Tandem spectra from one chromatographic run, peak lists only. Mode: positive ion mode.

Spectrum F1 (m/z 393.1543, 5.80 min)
{"moz": [119.0857, 135.0804, 157.1014, 183.1172, 227.1074, 241.1228, 255.1381, 257.1538, 269.1181, 269.1513, 283.1327, 301.1429, 311.1275, 311.1641, 329.1383, 329.1751, 347.1494, 357.1331, 357.1709, 375.1443, 375.1816, 393.1527], "RelativeIntensity": [16, 15, 15, 16, 15, 18, 21, 15, 19, 18, 23, 23, 18, 19, 34, 27, 27, 20, 25, 41, 30, 100]}

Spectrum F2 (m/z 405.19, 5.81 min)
{"moz": [95.0855, 157.1018, 183.1163, 197.0977, 267.1369, 281.1201, 281.1485, 295.1319, 295.1685, 313.1422, 313.1786, 323.1630, 327.1584, 341.1378, 341.1750, 359.1474, 359.1888, 369.1312, 369.1707, 387.1424, 387.1815, 405.1937], "RelativeIntensity": [21, 22, 25, 25, 25, 22, 22, 27, 26, 30, 25, 31, 24, 31, 41, 31, 26, 23, 44, 57, 48, 100]}

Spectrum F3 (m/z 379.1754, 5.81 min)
{"moz": [119.0856, 157.1013, 171.1172, 173.0965, 199.1114, 225.1277, 241.1229, 255.1381, 269.1534, 273.1474, 287.1640, 297.1483, 301.1434, 315.1224, 315.1587, 325.1440, 333.1328, 333.1705, 343.1544, 361.1276, 361.1653, 379.1751], "RelativeIntensity": [17, 17, 17, 18, 17, 17, 21, 23, 32, 18, 19, 35, 19, 22, 46, 17, 20, 27, 42, 25, 64, 100]}

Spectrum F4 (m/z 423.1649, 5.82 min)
{"moz": [107.0858, 119.0857, 135.0803, 173.0965, 187.1124, 213.1280, 243.1385, 255.1390, 281.1529, 299.1282, 313.1430, 331.1542, 341.1384, 341.1763, 359.1487, 359.1861, 369.1719, 377.1584, 387.1382, 387.1840, 405.1472, 405.2033], "RelativeIntensity": [40, 42, 46, 37, 40, 37, 40, 39, 39, 40, 60, 49, 57, 60, 78, 87, 37, 56, 49, 57, 100, 51]}

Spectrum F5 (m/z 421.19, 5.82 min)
{"moz": [83.0493, 109.0647, 145.1012, 157.1012, 171.1171, 197.1321, 209.1328, 255.1381, 269.1532, 297.1483, 311.1271, 311.1635, 315.1592, 339.1595, 357.1332, 357.1702, 375.1403, 375.1837, 385.1640, 403.1364, 403.1796, 421.1881], "RelativeIntensity": [14, 15, 16, 15, 15, 14, 15, 17, 15, 24, 15, 24, 16, 25, 18, 34, 15, 20, 33, 17, 39, 100]}

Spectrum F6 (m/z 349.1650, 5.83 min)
{"moz": [119.0857, 157.1015, 159.1168, 171.1171, 173.0966, 185.1325, 187.1119, 197.1328, 211.1123, 225.1277, 229.1225, 239.1436, 243.1383, 257.1169, 257.1536, 267.1378, 271.1328, 285.1485, 303.1592, 313.1432, 331.1543, 349.1653], "RelativeIntensity": [20, 27, 22, 26, 23, 21, 20, 28, 21, 24, 23, 22, 39, 21, 38, 29, 23, 55, 57, 37, 77, 100]}

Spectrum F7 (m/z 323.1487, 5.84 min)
{"moz": [133.1015, 145.1013, 157.1014, 159.1170, 161.0960, 171.1170, 175.1123, 189.1278, 199.1119, 203.1069, 213.1278, 217.1226, 231.1380, 245.1169, 259.1331, 259.1691, 277.1436, 287.1279, 287.1640, 305.1384, 305.1752, 323.1485], "RelativeIntensity": [35, 29, 31, 35, 31, 33, 29, 30, 28, 32, 37, 48, 54, 32, 72, 28, 57, 51, 32, 84, 43, 100]}

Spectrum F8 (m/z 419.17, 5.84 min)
{"moz": [109.0650, 119.0854, 157.1008, 187.1120, 195.1168, 227.1077, 267.1384, 295.1325, 309.1481, 313.1429, 327.1591, 337.1431, 337.1799, 355.1548, 355.1928, 373.1656, 383.1466, 383.1881, 387.1438, 401.1547, 401.1987, 419.1693], "RelativeIntensity": [9, 10, 10, 9, 9, 9, 10, 9, 11, 9, 9, 12, 10, 23, 14, 18, 14, 14, 9, 24, 15, 100]}

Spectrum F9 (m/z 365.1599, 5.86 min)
{"moz": [157.1013, 159.1171, 171.1168, 213.1277, 227.1072, 227.1428, 231.1382, 241.1229, 255.1384, 259.1332, 273.1488, 283.1327, 283.1689, 287.1276, 301.1431, 301.1792, 319.1544, 329.1384, 329.1753, 347.1498, 347.1861, 365.1591], "RelativeIntensity": [25, 22, 23, 26, 22, 24, 22, 33, 41, 28, 28, 37, 22, 26, 65, 27, 45, 42, 32, 62, 30, 100]}

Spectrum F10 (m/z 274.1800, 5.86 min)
{"moz": [79.0545, 82.0654, 93.0701, 94.0652, 95.0490, 105.0699, 107.0856, 108.0808, 112.0758, 119.0857, 134.0965, 145.1015, 146.0968, 148.1123, 157.1007, 160.1124, 174.1279, 178.1229, 188.1434, 189.1516, 272.1644, 274.1803], "RelativeIntensity": [2, 5, 2, 3, 2, 2, 1, 2, 37, 2, 3, 2, 3, 2, 2, 9, 7, 7, 4, 4, 4, 100]}

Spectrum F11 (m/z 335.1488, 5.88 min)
{"moz": [145.1010, 157.1015, 159.1172, 171.1169, 173.0965, 183.1169, 185.1326, 187.1119, 211.1127, 215.1071, 225.1282, 229.1221, 243.1375, 257.1167, 271.1331, 271.1691, 289.1435, 299.1277, 299.1638, 317.1385, 317.1749, 335.1481], "RelativeIntensity": [19, 24, 19, 21, 18, 19, 17, 20, 19, 19, 20, 30, 32, 18, 44, 28, 48, 21, 24, 56, 31, 100]}

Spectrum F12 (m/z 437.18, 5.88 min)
{"moz": [105.0701, 107.0857, 109.0651, 119.0854, 133.1010, 161.0965, 173.0960, 225.1282, 227.1070, 229.1223, 255.1383, 295.1323, 313.1433, 327.1591, 355.1542, 359.1503, 373.1655, 383.1447, 391.1758, 401.1552, 419.1706, 437.1828], "RelativeIntensity": [19, 23, 19, 19, 18, 20, 23, 18, 18, 20, 20, 21, 21, 22, 34, 21, 41, 19, 24, 35, 43, 100]}

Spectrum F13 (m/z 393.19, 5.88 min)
{"moz": [157.1013, 171.1171, 225.1287, 227.1075, 241.1220, 255.1383, 269.1171, 283.1327, 283.1689, 287.1276, 301.1433, 311.1270, 311.1638, 329.1381, 329.1752, 339.1593, 347.1492, 357.1333, 357.1702, 375.1436, 375.1823, 393.1923], "RelativeIntensity": [36, 40, 35, 37, 41, 42, 40, 51, 35, 42, 54, 41, 48, 70, 69, 34, 63, 48, 54, 96, 60, 100]}

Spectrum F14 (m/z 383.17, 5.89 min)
{"moz": [107.0856, 109.0649, 157.1014, 171.1168, 173.0962, 187.1116, 203.1068, 227.1078, 227.1432, 231.1378, 241.1225, 245.1180, 255.1381, 259.1331, 273.1485, 283.1326, 301.1431, 319.1548, 329.1381, 337.1657, 347.1499, 365.1594], "RelativeIntensity": [44, 41, 37, 39, 39, 36, 37, 40, 39, 43, 42, 36, 55, 57, 69, 47, 100, 100, 43, 44, 89, 85]}

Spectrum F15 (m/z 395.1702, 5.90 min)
{"moz": [157.1014, 171.1171, 215.1075, 229.1226, 243.1378, 253.1234, 257.1541, 267.1379, 271.1329, 285.1485, 289.1434, 299.1276, 303.1592, 313.1430, 317.1384, 331.1543, 335.1491, 341.1388, 349.1652, 359.1493, 377.1588, 395.1693], "RelativeIntensity": [25, 24, 24, 31, 31, 25, 25, 24, 33, 44, 25, 25, 30, 56, 35, 68, 25, 33, 38, 68, 71, 100]}

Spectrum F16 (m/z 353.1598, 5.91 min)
{"moz": [109.0650, 145.1012, 157.1013, 161.0965, 173.0961, 187.1120, 189.0910, 201.1276, 215.1076, 229.1225, 243.1384, 247.1329, 257.1176, 261.1487, 271.1332, 275.1278, 289.1435, 307.1542, 317.1385, 317.1747, 335.1492, 353.1598], "RelativeIntensity": [34, 31, 36, 31, 35, 37, 32, 39, 37, 56, 58, 43, 35, 45, 63, 51, 87, 55, 73, 34, 100, 77]}

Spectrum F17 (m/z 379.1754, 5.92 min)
{"moz": [157.1017, 171.1171, 199.1124, 213.1273, 227.1070, 227.1430, 241.1226, 255.1386, 269.1536, 273.1485, 283.1329, 287.1640, 297.1484, 301.1432, 315.1219, 315.1587, 333.1328, 333.1703, 343.1548, 361.1271, 361.1656, 379.1754], "RelativeIntensity": [23, 22, 21, 21, 22, 25, 21, 29, 44, 26, 22, 27, 42, 24, 27, 70, 24, 41, 59, 34, 67, 100]}

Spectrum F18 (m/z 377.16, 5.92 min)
{"moz": [157.1016, 171.1169, 183.1171, 213.1278, 229.1221, 239.1434, 243.1378, 253.1230, 267.1382, 271.1329, 285.1484, 295.1323, 299.1278, 313.1430, 313.1798, 317.1389, 331.1542, 341.1380, 341.1761, 359.1494, 359.1866, 377.1587], "RelativeIntensity": [11, 11, 11, 10, 12, 10, 11, 12, 15, 11, 19, 13, 12, 30, 17, 11, 29, 15, 16, 31, 16, 100]}

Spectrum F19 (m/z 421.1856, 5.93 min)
{"moz": [107.0858, 119.0856, 123.0807, 135.0807, 145.1011, 173.0961, 183.1162, 211.1122, 255.1377, 269.1542, 283.1328, 297.1485, 311.1640, 315.1592, 329.1744, 339.1595, 357.1706, 367.1544, 375.1839, 385.1642, 403.1786, 421.1863], "RelativeIntensity": [17, 16, 15, 17, 16, 15, 15, 15, 16, 15, 19, 18, 22, 18, 19, 28, 42, 18, 21, 32, 44, 100]}

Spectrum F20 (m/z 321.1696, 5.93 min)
{"moz": [123.0805, 133.1012, 145.1011, 157.1014, 159.1170, 171.1171, 173.0965, 187.1123, 201.1272, 215.1073, 215.1431, 229.1227, 243.1377, 257.1174, 257.1537, 261.1480, 275.1277, 275.1639, 285.1481, 303.1225, 303.1587, 321.1708], "RelativeIntensity": [23, 39, 24, 26, 31, 27, 29, 24, 31, 28, 27, 32, 34, 32, 57, 24, 46, 37, 44, 36, 73, 100]}

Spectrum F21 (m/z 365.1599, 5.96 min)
{"moz": [157.1014, 159.1172, 185.1326, 199.1118, 213.1275, 227.1430, 241.1227, 245.1174, 255.1381, 259.1333, 273.1484, 283.1326, 283.1689, 287.1280, 301.1430, 301.1792, 319.1540, 329.1383, 329.1750, 347.1490, 347.1864, 365.1582], "RelativeIntensity": [23, 20, 19, 22, 24, 19, 30, 21, 36, 27, 35, 30, 20, 26, 52, 24, 40, 39, 29, 60, 33, 100]}

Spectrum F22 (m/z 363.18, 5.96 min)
{"moz": [157.1015, 171.1170, 215.1070, 225.1281, 229.1226, 239.1431, 243.1386, 257.1171, 271.1330, 271.1678, 281.1536, 285.1487, 299.1279, 299.1642, 303.1592, 317.1389, 317.1751, 327.1219, 327.1595, 345.1331, 345.1707, 363.1810], "RelativeIntensity": [32, 31, 24, 27, 28, 24, 31, 28, 32, 32, 36, 27, 47, 59, 25, 49, 46, 25, 52, 47, 82, 100]}

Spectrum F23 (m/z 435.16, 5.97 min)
{"moz": [109.0649, 135.0807, 157.1008, 161.0962, 169.1016, 171.1170, 215.1070, 311.1278, 311.1654, 325.1495, 325.1747, 339.1589, 343.1553, 353.1371, 353.1754, 371.1458, 371.1886, 389.1547, 399.1847, 417.1520, 417.2006, 435.1556], "RelativeIntensity": [16, 12, 13, 13, 13, 12, 12, 14, 13, 15, 15, 12, 14, 14, 20, 19, 23, 13, 24, 22, 29, 100]}

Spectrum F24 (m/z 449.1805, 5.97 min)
{"moz": [89.0599, 107.0854, 109.0650, 123.0805, 133.0861, 145.1015, 199.1127, 237.1284, 293.1548, 307.1703, 321.1499, 325.1442, 339.1609, 367.1552, 385.1617, 385.2039, 413.1521, 413.1992, 431.1644, 431.2141, 447.3464, 449.1808], "RelativeIntensity": [14, 11, 14, 12, 13, 10, 9, 10, 9, 10, 10, 11, 13, 13, 14, 10, 12, 11, 19, 11, 14, 100]}

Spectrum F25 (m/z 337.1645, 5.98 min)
{"moz": [119.0856, 145.1013, 159.1174, 171.1171, 173.0961, 185.1326, 187.1119, 199.1116, 213.1281, 217.1226, 227.1433, 231.1381, 245.1539, 255.1377, 259.1330, 273.1487, 291.1234, 291.1593, 301.1431, 319.1177, 319.1545, 337.1644], "RelativeIntensity": [27, 25, 28, 31, 30, 25, 25, 26, 34, 26, 24, 47, 38, 36, 35, 84, 24, 49, 61, 29, 100, 93]}

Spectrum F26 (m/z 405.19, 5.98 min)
{"moz": [95.0855, 107.0855, 119.0858, 157.1014, 173.0959, 267.1381, 281.1537, 295.1324, 295.1693, 313.1430, 313.1799, 323.1644, 327.1603, 341.1385, 341.1758, 359.1472, 359.1887, 369.1715, 373.1271, 387.1348, 387.1851, 405.1922], "RelativeIntensity": [18, 18, 23, 17, 18, 20, 21, 20, 23, 27, 19, 31, 18, 32, 40, 29, 28, 27, 17, 29, 51, 100]}

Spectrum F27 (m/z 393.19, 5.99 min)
{"moz": [107.0854, 157.1011, 213.1276, 241.1224, 255.1384, 269.1185, 269.1526, 283.1328, 283.1688, 287.1282, 301.1436, 311.1278, 311.1639, 329.1382, 329.1754, 347.1487, 347.1869, 357.1330, 357.1710, 375.1437, 375.1831, 393.1931], "RelativeIntensity": [30, 33, 33, 39, 36, 44, 40, 33, 30, 33, 41, 34, 46, 70, 58, 43, 33, 47, 52, 77, 63, 100]}

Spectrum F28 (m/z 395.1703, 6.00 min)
{"moz": [157.1015, 171.1171, 173.0963, 189.0914, 201.0907, 229.1225, 243.1381, 257.1539, 267.1382, 271.1330, 285.1485, 289.1439, 299.1275, 303.1585, 313.1431, 317.1390, 331.1544, 335.1492, 349.1662, 359.1496, 377.1603, 395.1693], "RelativeIntensity": [27, 25, 27, 24, 24, 23, 32, 24, 24, 35, 48, 27, 29, 29, 49, 37, 65, 26, 38, 56, 74, 100]}

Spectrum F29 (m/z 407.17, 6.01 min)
{"moz": [107.0857, 145.1012, 157.1015, 171.1171, 241.1227, 255.1385, 269.1533, 283.1335, 297.1481, 301.1427, 315.1587, 325.1431, 325.1798, 329.1390, 343.1544, 343.1913, 361.1649, 371.1458, 371.1901, 389.1602, 389.1989, 407.1696], "RelativeIntensity": [12, 10, 10, 10, 14, 11, 14, 14, 20, 13, 17, 15, 17, 12, 29, 13, 14, 16, 15, 32, 14, 100]}

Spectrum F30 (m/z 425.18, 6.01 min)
{"moz": [93.0701, 95.0492, 107.0856, 109.0648, 119.0856, 157.1010, 185.0966, 187.1120, 199.1117, 241.1224, 283.1328, 297.1488, 301.1429, 315.1588, 319.1546, 329.1382, 343.1544, 361.1653, 389.1555, 389.2058, 407.1728, 425.1828], "RelativeIntensity": [47, 43, 45, 50, 57, 49, 44, 45, 45, 46, 55, 45, 59, 48, 53, 51, 69, 100, 66, 48, 59, 92]}

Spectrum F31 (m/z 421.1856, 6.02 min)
{"moz": [95.0490, 105.0701, 107.0855, 147.0807, 173.0963, 199.1115, 241.1234, 283.1328, 293.1534, 297.1481, 311.1641, 315.1580, 329.1746, 339.1593, 343.1544, 357.1701, 361.1654, 367.1546, 375.1827, 385.1623, 403.1772, 421.1861], "RelativeIntensity": [16, 18, 16, 16, 20, 19, 16, 16, 16, 25, 26, 17, 19, 37, 21, 48, 18, 16, 24, 33, 50, 100]}

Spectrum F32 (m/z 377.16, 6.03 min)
{"moz": [119.0857, 133.1016, 157.1015, 183.1172, 197.1322, 225.1276, 243.1375, 267.1376, 269.1537, 271.1329, 285.1483, 295.1326, 299.1277, 313.1430, 313.1794, 317.1391, 331.1543, 341.1384, 341.1759, 359.1493, 359.1862, 377.1583], "RelativeIntensity": [10, 9, 12, 9, 9, 14, 9, 13, 10, 13, 17, 12, 13, 28, 14, 9, 21, 15, 14, 29, 16, 100]}

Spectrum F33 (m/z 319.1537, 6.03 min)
{"moz": [143.0857, 145.1014, 157.1016, 159.1167, 171.1170, 185.0963, 185.1327, 187.1120, 199.1115, 213.1276, 227.1430, 231.1378, 241.1217, 245.1540, 255.1381, 259.1331, 273.1487, 273.1847, 283.1329, 301.1432, 301.1797, 319.1540], "RelativeIntensity": [12, 14, 19, 15, 19, 13, 15, 14, 14, 21, 21, 14, 13, 16, 32, 20, 42, 16, 19, 44, 16, 100]}

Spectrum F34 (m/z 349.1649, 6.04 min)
{"moz": [107.0856, 157.1015, 171.1170, 173.0964, 183.1168, 197.1326, 225.1278, 229.1228, 239.1428, 243.1382, 257.1535, 267.1379, 271.1331, 285.1486, 289.1436, 303.1223, 303.1588, 313.1430, 331.1177, 331.1541, 331.1914, 349.1650], "RelativeIntensity": [17, 21, 20, 18, 17, 19, 22, 18, 21, 32, 36, 20, 21, 55, 22, 16, 58, 33, 17, 74, 17, 100]}

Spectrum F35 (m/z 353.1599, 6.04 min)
{"moz": [133.1013, 145.1010, 159.1170, 171.1171, 173.0966, 187.1118, 201.1282, 215.1075, 229.1223, 233.1176, 243.1385, 247.1326, 257.1176, 261.1480, 271.1329, 275.1281, 289.1436, 307.1527, 317.1386, 317.1751, 335.1490, 353.1598], "RelativeIntensity": [29, 29, 33, 29, 31, 30, 32, 33, 42, 34, 52, 27, 29, 31, 49, 31, 75, 60, 64, 28, 76, 100]}

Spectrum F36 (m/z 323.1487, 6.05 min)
{"moz": [119.0857, 133.1011, 145.1013, 157.1015, 159.1173, 171.1168, 173.1327, 175.1118, 199.1123, 203.1066, 213.1274, 217.1227, 231.1382, 245.1163, 259.1329, 259.1691, 277.1434, 287.1276, 287.1636, 305.1380, 305.1743, 323.1493], "RelativeIntensity": [23, 24, 26, 22, 26, 34, 22, 24, 25, 25, 28, 39, 43, 26, 60, 31, 47, 43, 32, 65, 42, 100]}

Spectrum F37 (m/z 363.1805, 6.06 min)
{"moz": [107.0858, 145.1012, 157.1016, 171.1169, 197.1326, 225.1279, 229.1225, 243.1385, 257.1536, 271.1338, 271.1676, 281.1534, 285.1487, 299.1277, 299.1640, 317.1386, 317.1750, 327.1593, 331.1267, 345.1329, 345.1707, 363.1808], "RelativeIntensity": [19, 22, 21, 27, 19, 22, 18, 26, 23, 19, 24, 26, 24, 28, 50, 29, 35, 41, 32, 40, 70, 100]}

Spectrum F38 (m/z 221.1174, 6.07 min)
{"moz": [85.0286, 95.0857, 99.0441, 105.0701, 107.0857, 109.1012, 119.0857, 123.0805, 133.1013, 135.0805, 137.0600, 137.0962, 147.1170, 151.1117, 161.0965, 163.0756, 165.0546, 175.1120, 179.1068, 193.1225, 203.1043, 221.1170], "RelativeIntensity": [10, 13, 29, 10, 16, 9, 15, 10, 22, 16, 20, 42, 22, 10, 20, 19, 10, 34, 71, 100, 15, 80]}

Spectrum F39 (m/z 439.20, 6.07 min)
{"moz": [107.0858, 109.0648, 121.1013, 135.0805, 159.0810, 161.0959, 163.0756, 167.0703, 171.1168, 175.0759, 255.1379, 315.1572, 329.1750, 339.1603, 343.1546, 357.1707, 361.1654, 375.1829, 385.1667, 403.1783, 421.1915, 439.2013], "RelativeIntensity": [45, 55, 39, 41, 37, 37, 38, 37, 41, 43, 40, 38, 51, 39, 41, 65, 45, 68, 45, 86, 72, 100]}

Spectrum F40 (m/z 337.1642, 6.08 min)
{"moz": [133.1013, 145.1014, 157.1016, 159.1173, 171.1169, 175.1125, 185.1326, 187.1119, 199.1122, 203.1068, 213.1274, 217.1228, 227.1432, 231.1378, 245.1540, 255.1376, 259.1332, 273.1486, 291.1591, 301.1432, 319.1542, 337.1644], "RelativeIntensity": [26, 26, 27, 29, 30, 25, 30, 25, 27, 28, 31, 25, 35, 43, 47, 42, 36, 77, 49, 53, 86, 100]}

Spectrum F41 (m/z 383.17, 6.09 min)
{"moz": [119.0855, 135.0806, 159.1173, 171.1172, 173.0964, 189.0922, 199.1114, 203.1070, 213.1287, 231.1380, 241.1237, 255.1377, 259.1331, 273.1485, 287.1277, 301.1433, 305.1379, 319.1542, 329.1404, 337.1640, 347.1490, 365.1610], "RelativeIntensity": [42, 36, 39, 38, 39, 38, 36, 40, 42, 45, 41, 50, 49, 56, 37, 80, 42, 100, 37, 45, 70, 79]}

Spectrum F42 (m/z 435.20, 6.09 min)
{"moz": [95.0491, 109.0650, 121.1013, 133.1015, 145.1012, 159.1171, 161.0965, 173.0969, 199.1119, 269.1531, 297.1480, 325.1434, 325.1801, 335.1634, 353.1752, 371.1475, 371.1869, 381.1702, 389.1552, 399.1831, 417.1523, 417.1994], "RelativeIntensity": [47, 41, 41, 43, 43, 44, 42, 48, 41, 41, 41, 44, 58, 45, 73, 46, 78, 41, 64, 79, 72, 100]}

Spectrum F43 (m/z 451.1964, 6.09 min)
{"moz": [93.0702, 95.0493, 95.0858, 109.0651, 119.0856, 121.1014, 123.0801, 133.1015, 145.1014, 161.0965, 211.1114, 269.1536, 281.1532, 283.1330, 309.1481, 341.1760, 369.1710, 387.1844, 397.1593, 415.1762, 433.1897, 447.3489], "RelativeIntensity": [48, 47, 55, 62, 60, 47, 63, 54, 53, 52, 49, 47, 47, 48, 54, 72, 72, 94, 53, 90, 100, 55]}

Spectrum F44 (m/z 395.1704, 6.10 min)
{"moz": [157.1011, 171.1164, 173.0959, 199.1118, 201.0914, 225.1277, 243.1386, 253.1224, 257.1170, 257.1534, 271.1330, 285.1486, 289.1430, 299.1278, 303.1592, 313.1430, 317.1389, 331.1544, 349.1651, 359.1492, 377.1599, 395.1712], "RelativeIntensity": [24, 21, 20, 20, 20, 22, 34, 22, 21, 22, 39, 38, 23, 21, 30, 40, 28, 70, 37, 44, 70, 100]}

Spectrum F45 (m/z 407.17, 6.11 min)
{"moz": [107.0856, 119.0860, 133.1015, 157.1014, 171.1172, 243.1381, 255.1385, 269.1536, 283.1330, 297.1482, 301.1432, 315.1588, 325.1435, 325.1802, 343.1544, 343.1918, 361.1653, 371.1457, 371.1893, 389.1543, 389.1983, 407.1687], "RelativeIntensity": [11, 12, 12, 11, 12, 11, 16, 15, 15, 21, 13, 16, 15, 14, 30, 18, 21, 19, 15, 32, 20, 100]}

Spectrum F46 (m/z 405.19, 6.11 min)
{"moz": [119.0858, 157.1012, 169.1009, 183.1174, 225.1292, 267.1376, 281.1535, 285.1487, 295.1324, 295.1691, 299.1636, 313.1794, 323.1640, 327.1594, 341.1382, 341.1754, 359.1446, 359.1857, 369.1707, 387.1361, 387.1850, 405.1922], "RelativeIntensity": [17, 19, 16, 16, 17, 16, 15, 15, 17, 19, 20, 15, 33, 20, 22, 38, 17, 25, 28, 31, 41, 100]}

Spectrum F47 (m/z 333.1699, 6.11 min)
{"moz": [83.0494, 157.1011, 171.1171, 187.1121, 191.1071, 199.1118, 199.1481, 213.1278, 227.1069, 227.1434, 241.1231, 241.1592, 243.1386, 255.1386, 269.1537, 273.1491, 287.1280, 287.1643, 297.1482, 315.1227, 315.1586, 333.1700], "RelativeIntensity": [12, 16, 14, 12, 12, 13, 11, 13, 13, 15, 12, 15, 14, 15, 38, 11, 18, 45, 21, 16, 100, 60]}

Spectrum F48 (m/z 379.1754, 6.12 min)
{"moz": [119.0856, 157.1015, 171.1171, 185.1328, 213.1279, 227.1076, 227.1437, 241.1232, 255.1383, 269.1534, 273.1487, 287.1281, 287.1639, 297.1483, 301.1432, 315.1588, 319.1550, 333.1703, 343.1549, 361.1270, 361.1652, 379.1751], "RelativeIntensity": [18, 20, 20, 18, 20, 17, 20, 23, 32, 31, 23, 17, 23, 37, 24, 60, 20, 37, 42, 17, 64, 100]}

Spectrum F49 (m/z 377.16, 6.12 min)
{"moz": [83.0495, 105.0700, 129.0547, 167.1433, 171.1172, 229.1224, 239.1648, 253.1233, 267.1382, 271.1333, 285.1488, 295.1326, 299.1281, 313.1433, 313.1800, 315.1587, 331.1545, 341.1390, 341.1760, 359.1491, 359.1873, 377.1587], "RelativeIntensity": [12, 11, 37, 35, 11, 11, 32, 12, 13, 12, 16, 13, 12, 24, 16, 14, 22, 14, 15, 37, 22, 100]}

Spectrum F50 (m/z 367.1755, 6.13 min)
{"moz": [107.0858, 119.0858, 157.1013, 171.1170, 173.0963, 187.1119, 215.1074, 215.1434, 229.1223, 243.1385, 257.1185, 257.1535, 261.1484, 285.1487, 289.1436, 303.1226, 303.1591, 313.1433, 321.1701, 331.1541, 349.1658, 367.1757], "RelativeIntensity": [37, 40, 45, 37, 45, 43, 41, 44, 44, 60, 35, 64, 36, 71, 51, 38, 97, 40, 59, 86, 100, 93]}

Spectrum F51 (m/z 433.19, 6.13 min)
{"moz": [105.0701, 107.0856, 109.0651, 119.0859, 133.1015, 149.0965, 157.1016, 171.1170, 173.0954, 187.1119, 199.1119, 281.1526, 323.1653, 341.1763, 351.1591, 369.1710, 373.1656, 387.1815, 397.1612, 397.2036, 415.1755, 433.1913], "RelativeIntensity": [12, 11, 17, 15, 11, 11, 12, 11, 13, 12, 11, 12, 16, 12, 13, 28, 12, 16, 15, 12, 32, 100]}

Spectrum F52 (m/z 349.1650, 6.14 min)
{"moz": [145.1015, 157.1013, 159.1172, 171.1172, 173.0966, 187.1120, 197.1329, 215.1429, 229.1220, 239.1437, 243.1381, 257.1537, 267.1382, 271.1331, 285.1486, 289.1439, 303.1593, 313.1432, 313.1795, 331.1544, 331.1912, 349.1647], "RelativeIntensity": [16, 19, 17, 20, 21, 15, 18, 16, 18, 20, 29, 29, 16, 21, 45, 16, 50, 31, 16, 57, 19, 100]}

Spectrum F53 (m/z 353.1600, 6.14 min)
{"moz": [119.0859, 133.1012, 157.1014, 159.1168, 173.0965, 173.1329, 175.1123, 187.1125, 201.1275, 229.1227, 243.1383, 247.1334, 261.1485, 271.1334, 271.1676, 275.1283, 289.1435, 307.1538, 317.1386, 317.1752, 335.1489, 353.1598], "RelativeIntensity": [34, 31, 32, 38, 31, 36, 31, 36, 36, 55, 57, 39, 36, 48, 32, 37, 86, 51, 68, 35, 96, 100]}

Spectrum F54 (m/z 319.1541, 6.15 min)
{"moz": [119.0856, 143.0857, 145.1016, 157.1015, 159.1171, 161.0963, 169.1012, 171.1168, 173.0963, 185.1327, 199.1120, 213.1276, 227.1431, 231.1376, 245.1528, 255.1381, 259.1336, 273.1488, 283.1329, 301.1432, 301.1794, 319.1540], "RelativeIntensity": [16, 15, 21, 19, 17, 15, 14, 27, 17, 20, 21, 22, 25, 17, 16, 34, 17, 47, 22, 40, 24, 100]}

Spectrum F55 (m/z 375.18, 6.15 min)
{"moz": [93.0700, 95.0854, 105.0700, 107.0857, 109.0650, 133.1012, 139.0756, 157.1013, 183.1169, 241.1226, 255.1389, 269.1539, 283.1667, 293.1528, 311.1637, 329.1386, 329.1747, 339.1597, 357.1326, 357.1700, 357.2086, 375.1804], "RelativeIntensity": [15, 14, 26, 14, 14, 14, 21, 15, 14, 15, 15, 17, 14, 16, 32, 24, 20, 20, 23, 41, 18, 100]}

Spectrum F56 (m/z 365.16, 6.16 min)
{"moz": [119.0855, 157.1015, 171.1169, 173.0962, 199.1123, 213.1278, 227.1079, 227.1436, 241.1225, 255.1379, 259.1333, 273.1487, 283.1327, 301.1431, 301.1795, 305.1380, 319.1540, 329.1384, 329.1755, 347.1495, 347.1867, 365.1593], "RelativeIntensity": [22, 30, 34, 22, 22, 25, 23, 23, 30, 37, 29, 40, 39, 66, 38, 22, 62, 42, 38, 69, 43, 100]}

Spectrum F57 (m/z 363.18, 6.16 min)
{"moz": [81.0702, 157.1014, 171.1167, 199.1117, 215.1075, 239.1434, 243.1380, 257.1175, 257.1536, 271.1333, 271.1689, 281.1537, 285.1487, 299.1277, 299.1640, 303.1587, 317.1385, 317.1747, 327.1591, 345.1336, 345.1705, 363.1807], "RelativeIntensity": [21, 23, 23, 21, 20, 24, 24, 24, 24, 22, 33, 28, 22, 24, 58, 22, 36, 38, 41, 30, 66, 100]}

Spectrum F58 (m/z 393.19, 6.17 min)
{"moz": [107.0855, 119.0857, 157.1011, 171.1168, 199.1122, 241.1224, 255.1382, 269.1197, 269.1530, 283.1351, 283.1684, 287.1274, 301.1429, 311.1635, 329.1383, 329.1751, 347.1484, 347.1803, 357.1703, 375.1435, 375.1813, 393.1921], "RelativeIntensity": [26, 29, 38, 33, 29, 35, 29, 26, 36, 33, 30, 30, 31, 37, 49, 56, 38, 26, 45, 52, 59, 100]}

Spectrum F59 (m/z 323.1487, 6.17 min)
{"moz": [119.0857, 157.1014, 159.1172, 171.1171, 173.1329, 189.0913, 189.1270, 199.1118, 203.1062, 213.1280, 217.1230, 231.1381, 241.1225, 245.1169, 259.1332, 259.1690, 277.1439, 287.1278, 287.1641, 305.1382, 305.1748, 323.1490], "RelativeIntensity": [37, 33, 40, 40, 30, 31, 31, 34, 37, 31, 54, 53, 36, 38, 79, 32, 67, 46, 58, 94, 63, 100]}

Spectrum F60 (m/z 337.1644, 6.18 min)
{"moz": [133.1011, 145.1013, 157.1015, 159.1171, 171.1170, 173.0963, 175.1123, 185.1327, 203.1067, 213.1276, 217.1224, 227.1432, 231.1380, 245.1537, 255.1381, 259.1335, 273.1486, 291.1590, 301.1431, 319.1172, 319.1542, 337.1646], "RelativeIntensity": [22, 28, 30, 25, 25, 22, 21, 29, 22, 33, 23, 28, 39, 34, 34, 29, 72, 42, 51, 23, 87, 100]}

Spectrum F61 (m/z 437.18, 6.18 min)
{"moz": [107.0856, 109.0652, 121.1013, 123.0805, 133.1014, 175.1116, 213.1273, 215.1071, 241.1234, 281.1537, 309.1480, 313.1431, 327.1588, 355.1543, 355.1924, 359.1496, 373.1647, 383.1913, 391.1741, 401.1556, 419.1663, 437.1790], "RelativeIntensity": [21, 18, 16, 17, 21, 17, 17, 16, 19, 19, 17, 22, 26, 30, 18, 18, 24, 17, 19, 32, 35, 100]}

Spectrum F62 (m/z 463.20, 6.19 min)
{"moz": [83.0493, 95.0492, 107.0854, 119.0857, 121.1013, 123.0807, 133.1012, 135.0807, 143.0862, 145.1014, 147.0807, 159.0807, 159.1171, 161.0966, 215.1071, 381.1710, 385.1659, 399.1790, 427.1682, 445.1846, 447.3495, 463.2029], "RelativeIntensity": [15, 15, 21, 16, 15, 15, 14, 17, 15, 18, 15, 18, 17, 14, 17, 18, 17, 24, 24, 25, 22, 100]}

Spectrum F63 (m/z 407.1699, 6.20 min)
{"moz": [133.1016, 145.1013, 161.0962, 171.1171, 269.1542, 279.1376, 283.1329, 297.1483, 301.1434, 311.1277, 315.1588, 325.1436, 325.1801, 329.1385, 343.1543, 343.1916, 361.1654, 371.1455, 371.1891, 389.1566, 389.2057, 407.1689], "RelativeIntensity": [12, 12, 12, 14, 16, 13, 12, 15, 13, 12, 16, 18, 22, 13, 32, 20, 21, 17, 17, 37, 17, 100]}

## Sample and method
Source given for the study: environmental samples
Instrument: Q Exactive
Material: seawater dissolved organic matter
Latitude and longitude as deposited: 34.85 N, 121.49 W
Method: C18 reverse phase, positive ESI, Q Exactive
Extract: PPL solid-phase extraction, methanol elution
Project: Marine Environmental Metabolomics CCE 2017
